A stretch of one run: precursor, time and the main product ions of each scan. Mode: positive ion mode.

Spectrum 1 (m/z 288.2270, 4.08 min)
mass/charge  Relative intensity
286.1860  100
175.0682  59
159.0720  55
184.0791  44
162.0569  33
198.0963  33
158.0656  19
172.0864  19
186.0878  19
188.0776  19
160.0754  14
226.1224  12
185.0845  12
146.0607  11
189.0816  11
147.0706  10
270.1913  10
199.1050  9
201.0805  9
183.0763  9
144.0479  8
200.0751  8
202.0865  7
174.0634  6
176.0781  6
212.1144  6
143.0837  5
196.0852  5

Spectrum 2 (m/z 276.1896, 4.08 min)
mass/charge  Relative intensity
274.1862  100
175.0687  52
188.0741  19
202.0909  18
162.0587  15
176.0723  14
273.2044  14
159.0728  13
173.0869  9
172.0859  7
186.0917  7
177.0721  7
230.1235  7
160.0747  6
147.0612  6
87.0487  6
158.0649  5
130.0666  5
133.0582  5
157.0408  5
189.0763  4
185.0869  4
260.1076  4
174.0697  4

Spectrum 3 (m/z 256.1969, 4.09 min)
mass/charge  Relative intensity
175.0683  100
186.0625  35
188.0756  25
147.0735  18
159.0726  14
146.0623  13
201.0820  8
168.0837  7
158.0649  7
130.0739  6
169.0851  6
116.0579  6
230.1525  6
176.0712  6
190.0979  6
173.0869  5
199.1047  5
226.1282  5
185.0891  5
187.0652  5
216.1477  5
170.0811  5
172.0821  4

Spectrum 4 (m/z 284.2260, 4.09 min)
mass/charge  Relative intensity
184.0796  100
159.0717  96
175.0660  87
158.0652  80
198.0985  77
185.0880  72
188.0728  69
212.1077  62
196.0794  58
186.0667  49
240.1403  42
244.1685  38
199.1022  36
160.0786  34
183.0736  30
147.0727  23
172.0799  23
200.0770  23
162.0601  22
187.0606  21
146.0675  20
254.1692  18
156.0835  17
170.0692  16
171.0858  15
174.0607  15
226.1329  15
249.1236  15

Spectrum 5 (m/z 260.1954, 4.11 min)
mass/charge  Relative intensity
175.0691  100
147.0733  20
188.0755  18
146.0656  16
176.0719  13
189.0814  6

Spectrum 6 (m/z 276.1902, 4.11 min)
mass/charge  Relative intensity
274.1885  100
175.0655  96
159.0728  19
147.0681  18
273.2109  18
160.0782  15
162.0612  10
146.0651  9
188.0785  8
172.0794  7
176.0684  7
202.0947  7
130.0740  6
173.0871  6
186.0978  5
212.1557  4

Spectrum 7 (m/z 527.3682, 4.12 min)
mass/charge  Relative intensity
270.1925  100
272.2070  16
260.1623  14
357.1850  10
271.1959  9
183.0721  7
211.1334  7
185.0926  7
187.0627  7
159.0604  6
215.1371  6
234.9155  5
256.1754  5
381.2698  5
269.8815  4

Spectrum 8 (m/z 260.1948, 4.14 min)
mass/charge  Relative intensity
175.0682  100
188.0752  24
147.0730  23
146.0648  18
176.0717  17
189.0812  6
186.0609  5

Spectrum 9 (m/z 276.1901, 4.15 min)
mass/charge  Relative intensity
274.1876  100
175.0667  55
202.0929  18
188.0763  15
159.0740  13
273.2080  12
147.0738  7
162.0566  7
189.0844  7
230.1235  6
228.1455  6
216.1102  5
158.0649  5
176.0733  5
178.0274  4

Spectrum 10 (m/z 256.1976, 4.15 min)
mass/charge  Relative intensity
186.0632  100
175.0688  90
184.0819  79
159.0719  67
147.0720  20
172.0819  20
188.0706  18
185.0860  17
146.0691  13
162.0647  13
198.0929  13
203.0909  13
174.0626  12
187.0578  11
168.0879  9
130.0666  9
156.0838  9
133.0567  8
200.0808  8
160.0724  7
158.0569  6
240.1413  6
116.0511  6
142.0638  6
176.0766  6
189.0824  5

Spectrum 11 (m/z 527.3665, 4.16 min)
mass/charge  Relative intensity
270.1878  100
260.1671  18
381.2698  12
334.7325  10
509.7587  8
185.0782  8
357.1845  8
183.0805  7
193.1242  6
272.2112  6
510.3922  6
358.1851  6
222.1203  5
286.1623  5

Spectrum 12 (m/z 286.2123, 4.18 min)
mass/charge  Relative intensity
159.0723  100
184.0791  73
175.0674  69
186.0661  62
198.0956  62
172.0786  41
185.0875  31
162.0600  28
188.0790  23
146.0614  22
200.0766  20
212.1132  19
158.0647  17
144.0463  17
240.1404  16
199.1010  15
183.0744  14
160.0819  14
174.0611  14
176.0745  13
284.1973  11
130.0697  11
202.0927  11
197.0898  9
116.0577  8
201.0775  8
187.0924  8
268.1782  7

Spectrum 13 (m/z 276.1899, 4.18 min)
mass/charge  Relative intensity
175.0670  100
274.1858  98
188.0768  23
176.0727  21
159.0729  20
202.0922  19
147.0700  15
273.2067  10
146.0649  10
186.0984  9
162.0601  8
172.0801  7
189.0801  6
160.0703  4

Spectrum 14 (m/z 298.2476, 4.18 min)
mass/charge  Relative intensity
159.0733  100
172.0780  77
296.2101  35
173.0824  33
186.0976  24
210.0989  18
199.0953  18
198.0960  17
145.0572  16
200.1129  16
176.0763  15
158.0806  14
146.0663  13
130.0736  12
183.0888  12
195.0419  12
214.0812  12
196.0759  11
282.1967  11
184.0820  10
225.1320  10
224.1193  9
160.0784  8

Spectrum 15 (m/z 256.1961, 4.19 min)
mass/charge  Relative intensity
186.0597  100
175.0673  62
146.0659  25
202.0925  25
188.0739  20
174.0601  15
176.0763  14
189.0829  12
159.0712  12
201.0879  8
172.0817  8
177.0418  7
133.0564  7
183.0715  7
156.0835  6
158.0836  6
185.9931  6
147.0755  5
212.0715  5
187.1910  5

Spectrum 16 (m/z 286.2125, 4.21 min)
mass/charge  Relative intensity
159.0733  100
198.0968  83
184.0799  74
175.0689  66
172.0805  46
158.0635  31
183.0745  27
188.0760  25
199.1004  21
162.0590  20
160.0788  20
156.0827  15
130.0714  14
186.0804  14
212.1115  12
176.0740  11
185.0853  11
284.2047  10
170.0661  9
226.1298  9
144.0498  8
146.0640  8
240.1447  8
202.0939  8
268.1772  8
174.0614  7
200.0966  7
168.0849  6

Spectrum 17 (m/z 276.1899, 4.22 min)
mass/charge  Relative intensity
274.1867  100
175.0665  81
159.0727  19
188.0772  18
202.0905  17
273.2132  11
189.0772  11
176.0690  10
160.0756  10
147.0718  9
186.0953  8
146.0634  7
161.0736  5
162.0596  4

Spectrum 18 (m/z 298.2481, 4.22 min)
mass/charge  Relative intensity
159.0730  100
172.0802  79
296.2034  65
184.0759  25
173.0891  22
198.0895  21
183.0717  14
186.0679  13
185.0814  12
188.9482  11
160.0746  10
162.0564  10
145.0651  10
213.1033  10
214.2027  10
173.0280  9
200.1132  9
158.0648  9

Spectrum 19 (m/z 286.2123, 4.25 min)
mass/charge  Relative intensity
159.0737  100
184.0808  78
198.0953  53
175.0671  52
186.0671  42
172.0794  33
158.0647  22
160.0781  19
188.0786  18
162.0617  18
240.1429  18
183.0743  17
176.0721  15
199.0990  15
284.2073  14
185.0886  14
146.0656  14
174.0613  14
202.0886  9
212.1095  8
173.0849  7
200.1021  7
268.1704  7
270.1954  7
189.0763  6
147.0745  6
197.0876  5
187.0921  5

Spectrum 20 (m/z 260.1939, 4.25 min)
mass/charge  Relative intensity
175.0677  100
186.0598  77
258.1535  43
188.0756  30
176.0699  26
147.0709  25
146.0622  15
187.0612  13
201.0833  7
104.0543  7
174.0613  6
200.0743  6
133.0547  6
189.0860  5
158.0642  5

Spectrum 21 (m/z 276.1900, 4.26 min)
mass/charge  Relative intensity
274.1877  100
175.0667  50
273.2108  20
159.0735  18
186.0948  16
160.0761  9
188.0754  8
162.0608  8
147.0733  7
172.0824  6
158.0667  6
176.0666  5

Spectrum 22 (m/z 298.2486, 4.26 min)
mass/charge  Relative intensity
159.0722  100
172.0804  76
160.0800  30
216.1078  21
296.2068  21
198.0953  18
175.0546  17
186.0940  16
132.0513  14
268.1773  14
144.0458  12
173.0052  12
210.0992  12
212.1206  11
282.1864  11
196.0814  10
158.0604  10
256.1837  10
270.1328  10
173.0856  8

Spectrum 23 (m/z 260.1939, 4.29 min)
mass/charge  Relative intensity
175.0672  100
186.0599  56
258.1528  44
147.0709  33
176.0741  26
146.0644  23
188.0759  22
187.0621  14
159.0691  12
201.0790  7
200.0776  7
177.0812  6
202.0885  6
190.0857  4

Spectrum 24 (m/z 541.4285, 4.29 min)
mass/charge  Relative intensity
270.1906  100
272.2060  81
271.1924  18
273.2119  9
286.1829  5
394.4154  4

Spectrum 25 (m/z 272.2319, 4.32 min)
mass/charge  Relative intensity
159.0732  100
270.1922  96
184.0815  76
172.0813  65
185.0863  43
186.0949  21
160.0768  20
173.0853  14
198.0978  11
168.0871  8
158.0645  6
175.0675  6
146.0655  5
187.0976  4

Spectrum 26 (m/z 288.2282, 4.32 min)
mass/charge  Relative intensity
159.0735  100
286.1866  98
186.0901  38
175.0677  38
172.0802  32
198.0962  32
162.0609  29
184.0807  25
160.0779  18
183.0725  17
185.0877  16
188.0776  16
176.0750  13
158.0655  13
146.0628  13
174.0600  9
147.0742  8
189.0833  7
214.1289  6
270.1920  6
240.1445  6
173.0880  6
199.1012  5
228.1426  4
130.0717  4
242.1521  4
187.0859  4
212.1184  4

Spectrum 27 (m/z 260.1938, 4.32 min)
mass/charge  Relative intensity
175.0671  100
186.0600  32
258.1559  25
146.0629  22
147.0745  21
188.0734  19
176.0733  17
173.0869  10
189.0830  9
162.0588  7
148.0787  6
130.0666  5
174.0597  5

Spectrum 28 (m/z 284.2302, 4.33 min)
mass/charge  Relative intensity
184.0796  100
198.0958  93
186.0614  71
159.0717  69
175.0682  36
188.0767  29
183.0723  27
158.0648  25
162.0593  23
172.0792  22
146.0646  18
226.1258  18
185.0881  15
240.1454  14
156.0838  12
160.0764  12
212.1104  12
170.0691  11
200.1066  10
174.0583  10
130.0696  9
199.1002  9
154.0677  8
176.0751  8
268.1808  8
187.0550  7
230.1236  6
202.0905  5

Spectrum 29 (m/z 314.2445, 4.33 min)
mass/charge  Relative intensity
159.0718  100
296.2048  50
175.0632  38
172.0789  35
312.2065  32
147.0759  31
184.0796  29
224.1103  29
189.0799  28
160.0828  26
298.2248  26
188.0765  25
158.0609  21
216.1167  21
296.3330  21
162.0566  20
197.0862  20
176.0852  19
107.0523  19
286.1732  19
128.0464  18
173.0869  18
161.0520  17
84.0891  17
305.1316  17
260.0706  16
163.0644  16
270.1959  16

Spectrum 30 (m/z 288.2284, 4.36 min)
mass/charge  Relative intensity
159.0730  100
286.1869  92
198.0960  50
184.0804  45
172.0796  44
175.0675  35
186.0913  31
158.0651  24
162.0603  23
183.0720  17
160.0768  16
188.0760  15
185.0845  13
212.1139  9
173.0875  8
174.0599  8
199.1026  8
226.1271  7
176.0724  7
147.0735  7
214.1295  6
146.0649  6
187.0982  6
130.0677  6
270.1884  6
240.1464  5
200.1080  5
144.0522  4

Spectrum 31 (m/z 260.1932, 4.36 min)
mass/charge  Relative intensity
175.0679  100
146.0642  31
147.0732  29
258.1518  22
188.0735  20
186.0623  17
189.0797  16
176.0715  16
148.0749  9
187.0632  9
174.0613  8
190.0855  8
134.0439  7
133.0569  6
160.0749  5
216.8890  5
104.0533  5
118.0649  5
158.0652  5
172.0739  5
129.0629  4
140.0579  4
159.0685  4

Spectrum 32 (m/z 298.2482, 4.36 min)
mass/charge  Relative intensity
172.0801  100
159.0715  66
173.0863  24
160.0716  23
158.0634  21
296.2050  19
186.0915  13
184.0802  13
198.0935  11
175.0681  9
188.0747  8
210.0997  8
82.0791  7
187.0957  6
196.0766  6
202.0841  6
216.1065  6
112.0354  6
154.0679  6
283.1622  6
189.0976  5
162.0601  5
197.0818  5
181.0939  5
185.0914  5
212.1179  5
228.1459  5
145.0654  5

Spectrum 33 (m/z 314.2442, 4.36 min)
mass/charge  Relative intensity
172.0840  100
159.0755  73
184.0818  70
175.0653  56
188.0772  54
312.1985  51
297.2118  49
228.0977  45
130.0668  44
140.0504  42
178.0446  37
174.0613  36
183.0722  36
119.0782  35
160.0798  34
196.0855  33
272.1956  33
146.0651  31
203.1003  31
260.0771  30
173.0871  29
180.0917  28
185.0871  28
238.1702  28
145.0577  26
231.1499  25
224.1106  24
162.0560  21

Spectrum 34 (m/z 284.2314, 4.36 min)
mass/charge  Relative intensity
184.0811  100
198.0965  92
159.0727  44
172.0824  31
175.0665  27
158.0630  23
183.0743  22
185.0856  21
186.0663  19
146.0627  19
174.0604  18
212.1132  18
160.0775  17
240.1415  16
199.0982  15
162.0610  13
188.0753  12
226.1285  10
196.0752  8
202.0914  6
254.1594  6
176.0743  6
145.0551  6
177.0509  5
173.0887  5
171.0736  5
182.1032  5
144.0495  5

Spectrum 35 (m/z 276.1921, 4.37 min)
mass/charge  Relative intensity
274.1877  100
175.0683  40
273.2128  13
188.0756  12
147.0723  6
176.0708  6
146.0641  6
160.0738  6
189.0865  6
173.0797  4

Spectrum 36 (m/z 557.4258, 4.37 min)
mass/charge  Relative intensity
270.1892  100
272.2032  81
286.1841  65
288.2014  41
287.1880  16
199.1050  8
273.2054  8
162.0568  7
271.1887  7
427.7529  6
318.3665  6
159.0765  5
496.8043  5
213.1131  5
298.2200  5
174.0613  4
148.0827  4

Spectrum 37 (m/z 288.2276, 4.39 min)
mass/charge  Relative intensity
286.1862  100
159.0722  83
198.0960  55
184.0799  49
172.0795  34
158.0645  33
175.0665  32
162.0599  27
186.0893  27
188.0750  22
160.0769  19
185.0863  18
183.0739  16
199.0995  11
240.1434  11
176.0740  10
156.0850  9
146.0647  8
173.0887  8
270.1866  7
212.1118  7
226.1295  7
174.0644  6
268.1772  5
200.1065  5
147.0711  5
130.0706  5
163.0629  4

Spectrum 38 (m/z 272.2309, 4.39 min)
mass/charge  Relative intensity
159.0729  100
184.0801  99
270.1910  97
185.0866  58
172.0799  52
186.0927  28
173.0849  20
168.0854  16
175.0668  16
160.0766  15
188.0760  9
198.0964  9
146.0685  4

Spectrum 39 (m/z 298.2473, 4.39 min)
mass/charge  Relative intensity
172.0816  100
159.0716  96
173.0887  26
160.0782  23
296.2022  20
184.0795  15
186.0956  12
158.0650  11
214.1284  11
175.0620  11
185.0870  10
210.1011  10
174.0863  9
199.1019  9
211.1060  8
198.0988  7
144.0384  7
216.1066  6
212.0999  6
231.0431  6
188.0733  5
146.0650  5
201.1107  4
225.1134  4

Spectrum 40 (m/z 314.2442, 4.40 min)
mass/charge  Relative intensity
184.0738  100
160.0766  94
159.0728  75
312.2027  51
175.0579  47
186.0970  46
173.0786  37
162.0613  35
171.0400  33
183.0720  33
196.0853  33
296.2090  32
146.0573  31
135.1160  30
158.0650  30
172.0853  29
200.0902  29
130.0594  28
176.0738  28
221.1147  25
174.0614  23
245.1218  23
177.0847  22
268.1776  22
141.0325  21
185.0783  21
201.0884  21
167.0771  20

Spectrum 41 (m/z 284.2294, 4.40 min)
mass/charge  Relative intensity
198.0957  100
184.0799  92
159.0723  40
183.0727  40
185.0876  26
172.0789  25
174.0599  24
158.0643  23
212.1106  19
186.0633  18
226.1265  18
162.0606  16
160.0789  15
146.0639  15
175.0683  14
240.1423  13
199.1025  13
156.0844  13
188.0738  13
170.0662  9
176.0754  8
144.0487  8
130.0672  7
254.1586  6
202.0950  6
147.0695  5
171.0692  4
200.0972  4

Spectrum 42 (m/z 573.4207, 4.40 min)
mass/charge  Relative intensity
286.1856  100
288.1997  40
298.2234  10
289.2066  9
287.1850  8
158.0650  4
272.2136  4

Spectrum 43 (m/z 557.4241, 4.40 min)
mass/charge  Relative intensity
286.1844  100
270.1884  91
272.2057  79
288.1984  59
271.1946  30
287.1836  20
270.2990  7
159.0736  6
263.1389  6
515.5898  6
346.6623  6
174.0611  5
199.1274  5
273.2055  5
172.0821  5
259.1115  5
198.0898  4
147.0604  4

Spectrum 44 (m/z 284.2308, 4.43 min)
mass/charge  Relative intensity
159.0708  100
198.0968  99
184.0798  83
172.0804  48
186.0661  42
175.0660  39
160.0809  30
185.0898  30
183.0727  28
212.1124  20
173.0834  16
146.0626  16
226.1284  15
202.0882  13
240.1388  12
199.1032  11
158.0619  11
200.1079  9
147.0760  8
188.0752  7
215.1277  6
174.0567  6
130.0700  5
144.0538  5
155.0758  5
171.0720  5
203.0730  4
156.0866  4

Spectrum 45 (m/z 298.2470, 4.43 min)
mass/charge  Relative intensity
159.0723  100
172.0801  99
173.0833  22
184.0771  19
198.0919  19
296.2116  10
210.0930  10
158.0617  10
211.1019  8
186.0996  8
163.0564  8
134.9457  6
200.0595  6
163.1622  6
160.0791  6
228.1362  6
148.0749  6
189.0888  5
161.0764  5
168.0839  5
105.1419  5
183.0701  5
156.0919  5
196.0766  5
198.9072  5
216.0950  5
128.0970  4
144.0385  4

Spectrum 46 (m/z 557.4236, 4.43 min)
mass/charge  Relative intensity
270.1904  100
272.2029  53
286.1834  39
284.2059  25
271.1957  24
288.2003  24
289.2046  9
285.1967  9
273.2117  8
185.0885  7
292.1784  6
287.1880  5
227.1264  4

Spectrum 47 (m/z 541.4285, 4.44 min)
mass/charge  Relative intensity
270.1907  100
272.2061  58
271.1939  16
273.2084  7

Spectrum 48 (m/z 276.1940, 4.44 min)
mass/charge  Relative intensity
274.1922  100
273.2104  64
175.0686  41
160.0762  26
146.0653  14
159.0704  12
188.0799  11
147.0714  11
172.0799  10
173.0845  7
161.0769  6
176.0741  5
202.0889  5
174.0883  4

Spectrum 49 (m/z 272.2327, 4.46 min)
mass/charge  Relative intensity
159.0745  100
172.0822  64
184.0811  35
270.1922  32
185.0872  16
173.0859  14
160.0775  14
186.0947  10
168.0879  4

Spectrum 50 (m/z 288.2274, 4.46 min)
mass/charge  Relative intensity
159.0726  100
175.0677  90
286.1876  74
162.0593  36
172.0815  36
188.0762  32
176.0746  21
158.0669  17
146.0644  16
198.0962  14
160.0772  14
186.0760  11
147.0710  11
187.0937  8
185.0885  8
173.0876  8
184.0766  7
189.0826  7
202.0871  7
270.1919  7
130.0704  7
242.1512  6
200.1109  6
214.1228  5
228.1417  5
199.0970  5
174.0584  4

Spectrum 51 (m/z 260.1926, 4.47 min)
mass/charge  Relative intensity
175.0675  100
188.0741  32
186.0579  22
176.0708  15
146.0621  13
147.0685  13
258.1586  12
200.0745  11
189.0764  8
202.0708  8
190.0895  8
118.0719  6
132.0516  6
172.0824  6
68.0572  5
144.0539  5
220.0831  5
159.0766  5
187.0610  5
177.0850  4

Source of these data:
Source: Pseudomonas aeruginosa
Mass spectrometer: microTOF LC
This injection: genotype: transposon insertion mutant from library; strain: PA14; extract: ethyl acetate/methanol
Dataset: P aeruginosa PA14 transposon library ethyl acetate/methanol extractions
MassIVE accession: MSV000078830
